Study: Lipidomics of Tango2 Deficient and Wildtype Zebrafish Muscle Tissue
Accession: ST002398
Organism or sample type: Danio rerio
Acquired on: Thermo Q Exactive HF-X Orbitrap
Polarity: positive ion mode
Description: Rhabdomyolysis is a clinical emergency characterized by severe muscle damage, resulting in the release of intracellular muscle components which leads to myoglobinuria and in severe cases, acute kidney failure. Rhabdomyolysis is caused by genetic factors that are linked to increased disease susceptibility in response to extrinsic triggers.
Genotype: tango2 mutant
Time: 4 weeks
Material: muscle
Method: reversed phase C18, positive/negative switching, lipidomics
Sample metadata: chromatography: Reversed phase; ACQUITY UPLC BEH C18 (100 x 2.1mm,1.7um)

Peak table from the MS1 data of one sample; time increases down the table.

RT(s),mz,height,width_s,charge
782,970.7503,2.3e7,8,1
782,956.7696,9.6e6,8,1
782,1540.3339,4.6e6,5,-
782,985.8110,3.7e6,7,-
782,652.6548,3.5e6,13,-
782,959.7947,3.1e6,9,-
783,264.2688,2.0e7,7,1
783,642.6380,1.8e7,7,1
783,969.6957,1.7e7,7,1
783,636.6292,1.4e7,7,1
783,600.6083,1.2e7,7,1
783,658.6118,1.1e7,7,1
783,855.6484,8.8e6,9,1
783,985.6701,8.8e6,7,1
783,948.7124,6.0e6,5,-
783,833.6664,5.2e6,14,-
783,1724.4684,3.9e6,181,-
783,895.7343,3.8e6,16,-
783,871.6224,3.5e6,7,-
783,634.6497,3.5e6,8,-
783,1020.7679,2.9e6,5,-
783,588.6075,2.5e6,8,-
783,835.6064,2.5e6,40,-
783,624.5069,2.5e6,7,-
783,584.4755,2.2e6,8,-
783,311.2946,1.8e6,7,-
785,837.6809,2.3e7,7,-
785,543.4413,2.3e7,14,1
785,844.6482,1.4e7,7,-
785,607.5661,1.4e7,8,1
785,669.4877,1.1e7,5,1
785,633.5824,1.0e7,8,1
785,1019.7109,9.5e6,5,-
785,708.6860,5.2e6,9,-
785,395.3524,4.7e6,7,-
785,1076.8048,4.3e6,7,1
785,819.6463,3.8e6,5,-
785,673.5744,2.8e6,5,-
785,953.7239,2.6e6,5,-
785,861.6276,2.4e6,5,-
785,951.8011,2.4e6,15,-
785,969.8115,2.2e6,8,-
785,759.6730,2.1e6,79,-
786,924.7412,1.8e7,8,1
786,668.6174,6.9e6,56,-
786,853.6920,6.4e6,8,-
786,341.3050,4.6e6,8,-
786,808.7033,4.6e6,9,-
786,467.4100,4.4e6,11,-
786,927.7260,3.9e6,30,-
786,717.6190,3.7e6,11,-
786,1502.4106,3.6e6,142,-
786,617.4571,3.6e6,14,1
786,731.7633,3.5e6,15,-
786,439.3782,3.2e6,5,-
786,642.6036,2.7e6,7,-
788,682.6723,3.9e7,7,1
788,570.4605,2.0e7,15,-
788,1102.8222,1.3e7,5,1
788,664.6606,1.3e7,8,1
788,684.6148,8.1e6,15,-
788,369.3363,2.9e6,5,-
788,703.6273,2.2e6,40,-
789,932.7715,2.9e7,9,1
789,855.6858,2.8e7,8,1
789,931.7491,2.4e7,9,-
789,888.7628,1.8e7,8,1
789,613.4833,1.1e7,9,1
789,974.8146,1.1e7,7,1
789,960.8066,7.9e6,8,-
789,1768.3682,7.0e6,8,1
789,938.7797,6.2e6,31,1
789,791.6180,6.1e6,9,-
789,973.8048,5.4e6,5,-
789,1725.4681,3.5e6,94,-
790,879.7046,4.3e7,9,1
790,869.7483,2.2e7,7,1
790,920.3100,2.0e7,5,1
790,898.6867,1.2e7,7,-
790,218.8550,8.5e6,11,-
790,1752.3986,8.1e6,7,1
790,261.2214,7.5e6,8,-
790,803.6174,6.2e6,7,1
790,521.4356,6.0e6,7,-
790,950.7527,5.8e6,5,1
790,611.4680,3.8e6,7,-
790,906.7557,3.3e6,7,-
790,763.5882,3.2e6,8,-
790,294.1602,2.8e6,94,-
792,821.6660,1.9e7,26,1
792,903.7276,1.7e7,5,1
792,1057.2978,1.0e7,183,1
792,694.6341,2.3e6,9,-
793,645.4877,3.7e7,9,1
793,531.4412,9.6e6,13,1
793,796.7030,8.4e6,7,1
793,620.6342,6.1e6,7,-
793,495.4039,5.2e6,5,-
793,539.4102,4.1e6,12,-
793,881.7601,4.0e6,27,-
793,962.7816,3.7e6,32,-
793,1429.3904,3.0e6,137,-
793,937.7847,2.9e6,5,-
794,945.6959,2.9e7,11,1
794,800.6768,1.7e7,24,-
794,676.6611,1.4e7,7,1
794,961.6706,1.4e7,11,1
794,699.5953,1.2e7,7,1
794,638.6457,9.8e6,7,1
794,809.6665,9.6e6,11,1
794,831.6474,6.5e6,16,1
794,551.5038,5.3e6,58,-
794,1045.7260,5.2e6,5,1
794,698.6410,4.2e6,5,-
794,985.8824,3.3e6,58,-
794,894.6678,3.0e6,5,-
794,283.2824,1.9e6,11,-
794,563.5035,1.8e6,7,-
796,902.7235,4.0e7,20,-
796,923.7096,2.9e7,11,1
796,905.7188,1.5e7,5,-
796,695.5022,9.5e6,7,1
796,995.7091,9.4e6,8,1
796,795.6280,8.6e6,5,-
796,848.7340,7.2e6,7,1
796,996.7655,5.5e6,9,1
796,774.6609,5.5e6,20,1
796,862.7452,4.4e6,16,1
796,1011.6833,4.1e6,8,1
796,907.6793,3.4e6,26,1
796,882.7138,3.3e6,16,-
796,981.7701,3.1e6,11,1
796,383.3308,2.9e6,36,-
796,337.2736,2.9e6,9,-
796,604.5382,2.8e6,60,-
796,775.6027,2.6e6,12,-
796,746.5689,2.2e6,7,-
797,264.2686,2.9e7,8,1
797,1002.7896,7.8e6,7,1
797,643.4729,6.3e6,9,1
797,830.6693,3.6e6,11,-
797,1529.3457,3.1e6,7,1
797,607.4721,2.9e6,23,-
797,787.6046,2.7e6,5,-
797,810.6020,2.0e6,8,-
797,537.4883,1.9e6,38,-
798,788.6768,2.4e7,19,1
798,650.6445,2.0e7,8,1
798,656.6529,1.8e7,5,1
798,614.6236,1.6e7,8,1
798,672.6268,1.0e7,5,-
798,762.6603,1.0e7,8,1
798,912.7384,6.4e6,11,1
798,1650.4488,3.6e6,185,-
798,672.5070,3.1e6,17,-
798,1869.5115,2.6e6,7,-
798,622.6492,2.2e6,9,-
798,735.5730,2.1e6,12,-
800,857.6634,4.3e7,7,1
800,557.4568,4.3e7,12,1
800,835.6819,3.9e7,8,1
800,583.4724,2.8e7,13,1
800,873.6391,1.5e7,7,1
800,822.7186,1.0e7,7,1
800,908.7335,8.8e6,9,1
800,581.4571,8.1e6,13,1
800,952.7424,6.4e6,19,1
800,900.6583,5.4e6,11,-
800,493.4253,4.4e6,9,-
800,1028.8049,4.1e6,5,-
800,793.6333,3.8e6,27,-
800,883.7652,2.8e6,9,-
800,771.6505,2.5e6,15,-
801,885.6377,2.5e7,8,1
801,903.7281,2.4e7,9,-
801,926.7278,9.6e6,19,-
801,860.7113,9.2e6,7,-
801,868.7148,6.1e6,5,-
801,579.5346,2.8e6,7,-
801,876.7619,2.7e6,22,-
801,900.7695,2.7e6,15,-
801,998.7795,2.4e6,12,-
802,565.4254,4.6e7,8,1
802,886.7262,4.5e7,9,1
802,843.6488,2.5e7,26,-
802,519.4412,1.2e7,9,1
802,859.6215,1.1e7,8,1
802,819.6477,9.5e6,19,-
802,797.6659,9.4e6,16,1
802,517.4254,9.3e6,12,1
802,951.8031,8.8e6,13,1
802,672.6658,6.2e6,8,1
802,1646.4504,2.9e6,101,-
802,902.7783,2.5e6,13,-
804,619.4725,3.7e7,11,1
804,937.6686,3.6e7,8,1
804,972.7670,1.8e7,15,1
804,591.4412,1.6e7,8,1
804,920.7400,1.5e7,16,1
804,925.7862,9.0e6,15,1
804,930.7263,9.0e6,7,-
804,696.6865,7.4e6,13,-
804,958.7813,5.8e6,7,1
804,678.6762,5.2e6,13,1
804,621.5812,4.3e6,7,-
804,578.5227,3.4e6,48,-
804,895.7274,3.4e6,8,-
804,703.6251,2.6e6,11,-
804,369.3519,1.9e6,8,-
805,1042.7869,2.3e7,7,1
805,717.6183,1.2e7,8,1
805,1354.3729,3.9e6,185,-
805,697.5175,3.8e6,9,-
805,1651.4493,3.0e6,101,-
805,1799.4865,2.6e6,112,-
805,1121.0441,1.9e6,8,-
806,1016.7707,4.7e7,7,1
806,971.7109,2.8e7,7,1
806,861.6963,2.8e7,21,-
806,949.7265,2.2e7,7,1
806,883.6793,2.1e7,16,1
806,646.6517,1.9e7,12,1
806,987.6847,1.2e7,7,1
806,899.6545,8.3e6,13,-
806,669.4873,7.7e6,7,1
806,1022.7838,5.6e6,7,1
806,934.7461,5.2e6,12,1
806,444.3750,5.0e6,8,-
806,561.4863,4.4e6,12,-
806,835.6187,3.0e6,8,-
806,278.2843,2.8e6,8,-
806,750.6612,2.8e6,9,-
806,901.6597,1.8e6,8,-
808,845.6637,4.9e7,11,1
808,887.6536,4.6e7,11,1
808,922.7570,2.4e7,25,1
808,855.7063,2.1e7,5,1
808,861.6384,1.8e7,11,1
808,536.4382,1.3e7,13,1
808,831.6877,1.0e7,7,1
808,897.7434,6.1e6,5,-
808,1132.3157,5.7e6,199,1
808,805.6716,4.8e6,5,-
808,589.4825,4.4e6,23,-
808,858.7529,4.2e6,11,-
808,950.8200,4.0e6,7,-
808,704.6918,3.3e6,5,-
809,994.3317,2.0e7,7,1
809,1129.3178,1.6e7,44,1
809,652.6608,1.3e7,7,1
809,634.6504,1.0e7,7,1
809,909.7775,6.5e6,9,-
809,978.7567,6.1e6,11,1
809,673.5187,4.4e6,16,-
809,697.6897,4.0e6,11,-
809,614.4866,3.1e6,5,-
809,669.6236,2.9e6,25,-
809,243.2878,2.9e6,152,-
810,218.8537,6.2e6,5,-
810,779.6187,4.2e6,7,-
810,765.6023,3.8e6,13,-
810,965.7978,3.0e6,23,-
810,515.4099,2.9e6,17,-
810,906.2614,2.4e6,21,-
810,552.5069,2.4e6,28,-
810,787.6027,2.3e6,12,-
810,1281.3522,2.1e6,21,-
812,881.7228,4.1e7,5,1
812,857.7042,2.2e7,5,1
812,927.7651,1.7e7,5,-
812,934.7860,1.6e7,15,-
812,615.4991,8.4e6,34,1
812,1756.4272,6.7e6,5,1
812,1772.4022,5.4e6,5,1
812,805.6351,5.2e6,16,1
812,976.8315,4.9e6,16,1
812,936.7992,4.9e6,13,1
812,974.8218,3.9e6,12,-
812,481.1469,3.3e6,134,-
812,521.4362,3.0e6,13,-
812,838.5598,2.5e6,11,-
812,1748.3932,2.4e6,11,-
812,933.6951,2.4e6,16,-
812,934.6997,2.3e6,11,-
812,794.6366,2.3e6,16,-
812,664.6613,2.2e6,9,-
813,802.6930,4.1e7,19,1
813,645.4880,2.5e7,11,1
813,776.6771,2.0e7,12,1
813,890.7780,1.2e7,8,1
813,617.4566,1.0e7,8,1
813,541.4258,9.5e6,15,-
813,864.7650,8.7e6,9,1
813,591.4988,7.9e6,8,1
813,1068.8057,7.2e6,5,-
813,1131.8535,5.9e6,5,-
813,820.6513,5.5e6,17,-
813,844.7213,5.1e6,8,-
813,956.7431,4.9e6,9,-
813,503.4096,4.8e6,7,-
813,967.8792,4.6e6,48,-
813,940.7970,3.7e6,27,-
813,481.4255,3.5e6,16,-
813,1704.4008,2.8e6,13,1
813,781.6319,2.5e6,12,-
813,591.5349,2.0e6,16,-
813,908.2594,1.9e6,13,-
814,925.7273,4.8e7,9,-
814,947.7113,3.6e7,12,1
814,997.7271,1.9e7,7,1
814,963.6834,1.4e7,9,1
814,1576.4302,4.0e6,104,-
814,537.5361,2.7e6,15,-
814,1794.4801,2.3e6,20,-
816,928.7396,3.4e7,21,1
816,975.7405,1.5e7,7,1
816,1042.7859,1.4e7,7,-
816,910.7503,1.1e7,5,-
816,1013.7016,8.3e6,5,1
816,695.5044,7.9e6,8,1
816,1424.3931,5.5e6,223,-
816,661.6144,4.6e6,7,-
816,635.5977,4.4e6,8,-
816,819.6882,4.0e6,8,-
816,1495.9656,3.4e6,24,1
816,999.7847,3.3e6,13,-
816,532.4444,3.2e6,5,-
817,859.6788,4.5e7,16,1
817,875.6560,1.7e7,11,-
817,1044.7998,1.2e7,15,-
817,533.4569,9.7e6,17,1
817,844.7102,5.2e6,5,-
817,1548.3897,4.7e6,7,1
817,984.2757,3.8e6,44,-
817,666.6754,3.1e6,9,-
817,813.6844,2.8e6,8,-
818,948.7663,4.0e7,15,1
818,1018.7842,2.2e7,20,-
818,712.6443,6.9e6,7,-
818,226.1357,5.4e6,176,-
818,259.2057,5.2e6,7,-
818,481.1595,3.6e6,96,-
818,1445.9473,2.8e6,19,-
818,1734.3920,2.6e6,7,-
820,935.7932,1.0e7,15,-
820,811.6829,9.4e6,19,-
820,909.6972,8.5e6,16,1
820,788.8935,6.7e6,5,-
820,241.1951,4.6e6,7,-
820,1746.3924,4.6e6,13,1
820,917.7980,4.5e6,15,-
820,985.8039,3.2e6,9,-
820,938.7286,3.0e6,8,-
820,1577.4321,2.2e6,7,-
821,955.7591,2.7e7,13,-
821,900.7068,1.5e7,7,-
821,870.7335,1.5e7,8,-
821,1251.1397,5.8e6,5,-
821,1021.7922,3.9e6,5,-
821,738.6617,3.7e6,11,-
821,542.4290,3.5e6,13,-
821,1730.4179,3.2e6,15,1
821,467.4097,3.0e6,8,-
821,1521.9761,2.5e6,19,-
822,643.4719,1.5e7,7,1
822,922.6973,1.3e7,7,-
822,1030.8228,1.1e7,7,1
822,937.6734,7.7e6,7,-
822,872.7671,7.6e6,9,-
822,1045.8076,7.0e6,13,1
822,686.6823,6.9e6,5,-
822,911.7533,5.9e6,12,1
822,1574.4309,5.6e6,210,-
822,925.6694,3.3e6,9,-
824,581.4567,2.4e7,7,1
824,901.6702,1.7e7,11,1
824,519.4412,1.5e7,9,1
824,675.5350,1.2e7,7,1
824,609.4878,1.1e7,17,-
824,936.7657,1.1e7,13,1
824,764.6775,9.0e6,11,1
824,1056.8348,8.8e6,5,1
824,833.6609,7.3e6,16,1
824,555.4413,6.2e6,13,-
824,999.7382,5.5e6,11,-
825,954.7560,4.1e7,13,-
825,1202.3348,9.5e6,13,1
825,978.7604,6.5e6,7,-
825,1500.4118,6.0e6,186,-
825,1497.9769,5.7e6,12,1
825,279.0935,4.8e6,164,-
825,1795.4883,3.7e6,185,-
825,953.8194,3.7e6,9,1
825,937.7216,3.4e6,8,-
825,1471.9654,2.8e6,20,1
826,517.4255,3.6e7,7,1
826,883.7526,3.0e7,11,1
826,1069.3501,3.0e7,5,1
826,1020.8033,3.0e7,9,1
826,799.6810,2.7e7,8,1
